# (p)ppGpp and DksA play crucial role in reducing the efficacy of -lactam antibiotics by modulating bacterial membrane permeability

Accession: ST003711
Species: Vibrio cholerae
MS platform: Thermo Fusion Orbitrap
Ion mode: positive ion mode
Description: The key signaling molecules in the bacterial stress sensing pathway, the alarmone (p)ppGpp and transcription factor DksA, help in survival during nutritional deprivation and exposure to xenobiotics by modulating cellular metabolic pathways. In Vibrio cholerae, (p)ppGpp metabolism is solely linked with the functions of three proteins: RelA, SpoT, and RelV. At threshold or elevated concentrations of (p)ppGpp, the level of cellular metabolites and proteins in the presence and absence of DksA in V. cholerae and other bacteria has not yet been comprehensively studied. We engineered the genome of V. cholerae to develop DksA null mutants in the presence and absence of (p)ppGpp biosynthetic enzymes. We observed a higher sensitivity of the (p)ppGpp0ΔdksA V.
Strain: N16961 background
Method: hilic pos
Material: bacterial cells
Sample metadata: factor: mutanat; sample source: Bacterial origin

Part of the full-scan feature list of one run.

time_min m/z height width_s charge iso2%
5.20 680.653 9.7e3 7 - -
5.20 514.817 8.8e3 7 - -
5.20 694.630 7.8e3 7 - -
5.20 192.175 7.5e3 107 - -
5.20 175.108 6.7e3 20 - -
5.20 588.749 6.5e3 7 - -
5.23 472.350 3.1e4 9 - -
5.23 159.113 2.7e4 9 - -
5.23 360.213 1.9e4 21 - -
5.23 141.102 1.5e4 9 - -
5.23 361.208 7.5e3 9 - -
5.23 151.057 6.1e3 11 - -
5.23 202.155 6.1e3 7 - -
5.26 176.139 9.0e4 14 1 -
5.26 156.042 7.8e4 13 - -
5.26 260.161 3.6e4 11 - -
5.26 398.644 1.4e4 39 - -
5.26 482.404 1.0e4 7 - -
5.26 140.068 9.6e3 7 - -
5.26 102.055 9.5e3 27 - -
5.26 298.116 8.1e3 9 - -
5.26 150.039 6.1e3 9 - -
5.26 306.243 5.7e3 41 - -
5.29 186.160 7.3e4 7 - -
5.29 104.053 4.7e4 13 - -
5.29 233.150 2.7e4 9 - -
5.29 412.621 2.6e4 27 - -
5.29 299.903 2.0e4 11 - -
5.29 484.556 2.0e4 27 - -
5.29 322.714 2.0e4 41 - -
5.29 292.886 1.9e4 9 - -
5.29 120.048 1.8e4 13 - -
5.29 542.514 1.5e4 25 - -
5.29 283.929 1.3e4 12 - -
5.29 254.930 1.2e4 9 - -
5.29 620.442 1.1e4 21 - -
5.29 482.559 1.0e4 34 - -
5.29 220.902 9.7e3 14 - -
5.29 558.488 9.7e3 37 - -
5.29 602.471 9.1e3 20 - -
